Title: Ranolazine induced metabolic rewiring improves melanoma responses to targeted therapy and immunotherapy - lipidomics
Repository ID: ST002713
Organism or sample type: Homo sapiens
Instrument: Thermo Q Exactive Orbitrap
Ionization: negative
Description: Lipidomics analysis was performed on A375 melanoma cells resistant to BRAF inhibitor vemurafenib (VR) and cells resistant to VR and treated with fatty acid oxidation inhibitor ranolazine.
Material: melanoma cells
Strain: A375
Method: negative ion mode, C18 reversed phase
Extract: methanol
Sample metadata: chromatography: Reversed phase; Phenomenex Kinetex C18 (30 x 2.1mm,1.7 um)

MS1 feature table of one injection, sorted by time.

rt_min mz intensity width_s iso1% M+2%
3.29 844.6074 3.0e7 6 53 -
3.29 716.5239 1.9e7 5 43 11
3.29 748.5285 1.5e7 5 48 -
3.29 790.5364 1.1e7 4 48 -
3.29 868.6072 2.5e6 7 58 -
3.29 367.3581 1.4e6 6 19 -
3.29 806.5882 1.3e6 10 41 10
3.29 894.6221 1.2e6 6 57 -
3.29 760.5296 8.3e5 4 52 -
3.29 786.6110 7.1e5 5 51 -
3.29 686.5136 4.9e5 4 43 -
3.29 1476.1002 4.8e5 5 87 -
3.29 847.5820 4.7e5 11 76 -
3.29 778.5373 3.0e5 5 - -
3.29 423.4209 3.0e5 6 - -
3.29 754.5371 2.6e5 9 54 -
3.29 621.5832 2.6e5 6 54 -
3.29 920.6373 2.4e5 8 60 -
3.29 926.6115 2.3e5 6 48 -
3.29 1466.0556 2.2e5 5 - -
3.29 1474.0826 1.8e5 8 85 -
3.30 742.5397 2.9e7 5 47 -
3.30 832.6075 3.3e6 9 51 15
3.30 776.5811 1.6e6 8 49 -
3.30 591.5725 5.6e5 8 37 19
3.30 789.5821 1.9e5 6 - -
3.32 766.5394 2.0e7 5 49 19
3.32 792.5523 5.6e6 4 50 -
3.32 596.5262 4.8e6 5 42 -
3.32 599.5007 2.1e6 5 42 -
3.32 802.5977 1.8e6 5 44 -
3.32 870.6222 1.6e6 10 52 -
3.32 778.5958 1.5e6 4 43 10
3.32 736.5290 1.3e6 5 42 20
3.32 536.5046 1.0e6 4 37 -
3.32 725.5310 7.8e5 10 - -
3.32 762.5439 7.1e5 8 47 -
3.32 534.4091 6.3e5 20 23 -
3.32 572.4818 5.9e5 4 44 29
3.32 828.6128 4.5e5 9 42 -
3.32 582.5105 4.0e5 10 - -
3.32 620.5370 3.4e5 4 48 -
3.32 876.6127 2.2e5 11 58 -
3.32 529.4476 2.1e5 4 - -
3.32 712.5291 1.9e5 5 63 -
3.34 730.5398 3.6e6 5 40 9
3.34 804.6130 3.6e6 8 51 -
3.34 858.6232 1.1e6 8 54 -
3.34 622.5416 7.6e5 5 - -
3.34 674.5134 5.5e5 7 - -
3.34 381.3739 4.3e5 9 25 -
3.34 878.6282 3.5e5 9 53 -
3.34 853.6161 3.0e5 8 - -
3.34 817.6433 2.8e5 4 - -
3.34 593.3728 2.0e5 18 - -
3.35 700.5290 1.0e7 7 41 -
3.35 774.5443 7.7e6 6 48 -
3.35 821.6083 2.2e6 8 26 -
3.35 756.5552 8.5e5 7 46 -
3.35 843.6607 6.4e5 6 30 -
3.35 598.5411 4.9e5 4 37 -
3.35 854.6277 4.0e5 9 50 -
3.35 780.5559 3.5e5 6 47 -
3.35 896.6362 3.3e5 10 - -
3.35 823.5758 1.9e5 16 - -
3.36 846.6224 1.7e7 8 50 15
3.36 750.5442 1.2e7 7 46 14
3.36 595.5422 5.2e6 4 35 -
3.36 776.5581 5.1e6 7 50 -
3.36 872.6388 2.5e6 7 54 -
3.36 726.5449 2.4e6 8 43 -
3.36 598.5166 1.1e6 4 - -
3.36 869.6763 9.1e5 5 48 -
3.36 849.5963 3.9e5 11 - -
3.36 610.5415 3.4e5 6 41 -
3.36 581.5273 2.0e5 3 - -
3.36 928.6272 1.7e5 9 - -
3.36 816.6125 1.7e5 11 83 -
3.38 744.5552 3.7e7 7 45 11
3.38 794.5725 1.6e6 6 45 24
3.38 714.5449 9.5e5 7 30 -
3.38 1490.1221 3.8e5 5 86 -
3.38 1192.7946 3.6e5 7 84 -
3.38 807.5517 3.0e5 9 - -
3.38 663.6303 2.5e5 6 43 -
3.38 826.5589 2.4e5 9 66 -
3.38 451.4523 2.3e5 8 - -
3.38 1489.1151 2.3e5 9 - -
3.38 880.6442 1.8e5 10 - -
3.38 1166.7791 1.7e5 6 - -
3.40 624.5575 2.4e6 4 42 -
3.40 770.5706 2.1e6 8 48 -
3.40 857.6783 5.0e5 7 58 -
3.40 860.6378 4.3e5 7 55 -
3.40 866.6732 4.2e5 7 49 -
3.40 564.5360 3.9e5 4 48 -
3.40 633.6196 3.6e5 7 - -
3.40 395.3894 3.6e5 6 - -
3.40 305.1976 3.1e5 51 - -
3.40 782.5710 2.9e5 6 - -
3.40 1004.7264 2.6e5 7 66 -
3.40 898.6534 2.3e5 10 48 -
3.40 601.5175 2.0e5 6 - -
3.40 465.4678 1.9e5 10 - -
3.42 702.5389 1.1e6 11 - -
3.42 830.6291 8.8e5 10 53 -
3.42 832.6449 8.1e5 7 45 -
3.42 758.5710 5.8e5 8 51 -
3.42 806.6257 5.6e5 6 43 -
3.42 1030.7423 5.1e5 7 - -
3.42 625.5043 3.1e5 4 - -
3.42 970.7213 2.5e5 5 - -
3.42 651.5211 2.4e5 5 - -
3.42 764.5568 1.8e5 6 42 -
3.42 784.5854 1.7e5 8 - -
3.44 728.5606 4.8e6 8 49 12
3.44 871.6934 4.3e6 6 54 -
3.44 845.6768 2.0e6 8 43 11
3.44 778.5710 1.4e6 10 50 -
3.44 754.5755 5.3e5 6 33 -
3.44 854.6738 3.5e5 7 55 -
3.44 828.6580 1.9e5 6 - -
3.45 623.5738 3.4e6 4 - -
3.45 842.6734 2.9e6 5 46 12
3.45 772.5867 1.4e6 7 45 15
3.45 874.6559 9.8e5 6 55 -
3.45 626.5477 8.8e5 2 - -
3.45 782.6511 5.2e5 3 50 -
3.45 900.6707 4.7e5 6 53 -
3.45 818.6271 4.5e5 4 60 -
3.45 1194.8101 4.4e5 7 70 -
3.45 625.5832 2.8e5 2 - -
3.47 868.6893 3.6e6 5 55 -
3.47 845.6473 8.4e5 4 - -
3.47 798.6028 8.0e5 7 58 -
3.47 859.6948 6.8e5 7 49 -
3.47 808.6674 6.4e5 4 53 -
3.47 844.6445 5.1e5 4 - -
3.47 729.5910 4.3e5 3 - -
3.47 493.4996 1.9e5 9 - -
3.48 627.5210 3.0e6 3 43 10
3.48 653.5371 1.4e6 4 49 -
3.48 1032.7571 7.1e5 4 57 -
3.48 652.5886 5.1e5 4 43 -
3.48 972.7359 3.5e5 5 65 -
3.48 780.5903 3.3e5 6 40 -
3.48 675.6669 3.0e5 8 48 -
3.48 1395.9347 1.9e5 3 65 -
3.49 703.5497 3.8e5 9 58 -
3.49 796.6667 1.7e5 5 - -
3.50 873.7083 3.2e6 4 50 13
3.50 704.6208 1.5e6 4 51 -
3.50 856.6892 1.0e6 6 58 -
3.50 678.6051 1.0e6 4 42 -
3.50 1397.9500 8.4e5 5 79 -
3.50 756.5914 7.8e5 4 51 -
3.50 707.5955 6.1e5 3 53 -
3.50 679.5527 5.7e5 4 40 -
3.50 681.5809 4.4e5 3 44 -
3.50 1371.9343 3.6e5 4 82 -
3.50 644.5980 2.2e5 4 - -
3.50 859.6617 2.1e5 5 - -
3.51 1423.9661 7.7e5 5 85 -
3.51 876.6794 3.4e5 4 58 -
3.51 782.6079 2.0e5 5 - -
3.52 870.7049 7.3e6 4 57 -
3.52 810.6832 1.2e6 4 52 17
3.52 800.6185 1.2e6 5 50 11
3.52 873.6769 1.1e6 3 34 9
3.52 846.6609 7.9e5 5 56 41
3.52 902.6863 4.1e5 5 55 -
3.52 666.6054 3.3e5 6 - -
3.52 695.5957 2.7e5 3 - -
3.52 1411.9664 2.1e5 4 84 -
3.53 1399.9648 1.3e6 4 83 -
3.53 692.6208 8.3e5 6 45 -
3.53 826.6343 4.5e5 5 53 -
3.53 651.6059 4.4e5 4 36 -
3.53 1449.9813 3.7e5 5 85 -
3.53 928.7029 3.4e5 5 62 -
3.53 1373.9479 3.2e5 5 92 -
3.53 850.6346 2.6e5 4 - -
3.53 952.7063 2.0e5 5 60 -
3.54 655.5526 1.1e7 4 44 10
3.54 1425.9816 2.1e6 4 92 -
3.54 641.5370 4.3e5 5 38 -
3.54 507.5149 2.0e5 9 35 -
3.55 680.6206 2.9e6 3 45 11
3.55 1451.9970 1.3e6 4 83 88
3.55 683.5955 1.1e6 3 - -
3.55 681.5680 8.1e5 3 32 -
3.55 620.5983 4.5e5 3 37 -
3.55 1413.9814 3.3e5 5 98 -
3.55 631.5086 3.0e5 3 40 35
3.55 884.7207 1.8e5 4 - -
3.55 806.5990 1.7e5 6 57 -
3.57 706.6363 6.5e6 4 50 -
3.57 709.6109 1.7e6 4 47 -
3.57 1401.9788 1.3e6 5 69 -
3.57 646.6142 9.1e5 4 45 -
3.57 682.5921 5.5e5 4 - -
3.57 1439.9973 3.6e5 4 77 79
3.57 1375.9639 3.3e5 5 85 -
3.57 784.6234 2.0e5 4 66 -
3.58 617.4828 2.2e5 24 56 -
3.58 717.7137 2.2e5 7 60 -
3.58 690.6417 2.1e5 3 52 -
3.58 535.5464 2.0e5 7 43 -
3.58 664.6264 1.8e5 3 - -
3.59 694.6366 1.4e6 5 51 14
3.59 828.6501 1.3e6 5 50 11
3.59 697.6112 3.8e5 4 44 -
3.59 1415.9950 2.8e5 4 65 -
3.59 904.7026 2.1e5 4 58 -
3.59 634.6144 2.0e5 3 46 -
3.59 1403.9959 1.5e6 4 78 37
3.59 720.6523 2.2e5 4 54 -
3.59 1377.9769 1.8e5 5 52 -
3.59 549.5620 1.8e5 7 43 -
3.60 1430.0085 1.0e6 5 66 -
3.60 1456.0234 5.8e5 5 62 -
3.60 930.7178 4.4e5 5 54 -
3.61 683.5839 9.4e6 3 42 10
3.61 659.5400 3.8e5 3 45 33
3.61 669.5682 3.6e5 4 45 -
3.61 641.5731 1.9e5 7 - -
3.61 808.6149 1.7e5 3 56 -
3.62 708.6518 7.6e6 3 49 13
3.62 711.6269 2.3e6 3 49 12
3.62 648.6299 1.1e6 3 40 10
3.62 701.5950 4.1e5 24 54 18
3.62 685.6128 3.1e5 2 - -
3.62 686.6032 2.7e5 3 54 -
3.62 734.6682 2.3e5 3 41 -
3.62 1418.0116 2.1e5 4 75 35
3.62 1432.0234 4.2e5 4 57 27
3.62 692.6572 3.8e5 3 41 -
3.62 759.7608 1.8e5 6 56 26
3.64 722.6678 2.4e5 3 49 -
3.66 737.6314 1.9e5 3 46 -
3.69 863.6942 5.6e5 3 70 23
3.71 739.6474 1.9e5 3 52 -
3.73 283.1670 1.9e5 52 - -
3.77 166.0867 5.0e5 49 - -
3.77 154.0866 2.2e5 48 - -
3.77 862.6870 1.8e5 3 - -
3.92 245.1032 1.9e5 90 - -
3.92 273.1349 2.2e5 110 - -
3.94 173.0449 2.7e5 75 - -
3.94 325.1850 2.5e5 64 - -
3.98 230.1399 3.0e5 53 - -
3.98 265.1486 2.6e5 64 - -
3.98 311.1694 2.4e5 61 - -
3.98 140.0708 2.3e5 49 - -
3.98 184.0974 2.1e5 75 - -
3.98 241.1084 2.0e5 89 - -
3.98 170.1180 1.8e5 56 - -
4.28 158.9747 1.2e6 2 - -
4.32 158.9747 1.5e6 5 - -
4.33 197.8076 3.9e5 26 - -
4.33 195.8105 3.0e5 26 - -
4.33 744.5564 3.0e5 4 52 -
4.33 199.8046 1.9e5 26 - -
4.34 818.5935 4.1e5 5 47 16
4.34 742.5408 2.3e5 4 48 -
4.34 844.6089 2.0e5 5 55 -
4.35 417.3230 2.4e5 6 24 -
4.39 271.1192 1.7e5 105 - -
4.49 287.9949 2.2e5 73 - -
4.49 317.1611 1.8e5 87 - -
4.59 435.2031 4.0e5 66 - -
4.69 215.0923 2.5e5 106 - -
4.72 243.8995 4.4e5 3 - -
4.72 209.9488 2.2e5 3 - -
4.72 245.8950 1.7e5 3 - -
4.73 217.0029 8.1e5 4 7 -
4.73 234.9759 4.5e5 4 6 44
4.73 201.0252 2.3e5 3 10 16
4.73 231.0874 2.3e5 10 - -
4.75 158.9746 1.2e6 4 - -
4.84 417.3225 1.4e6 10 25 4
4.85 389.2912 1.6e6 9 22 3
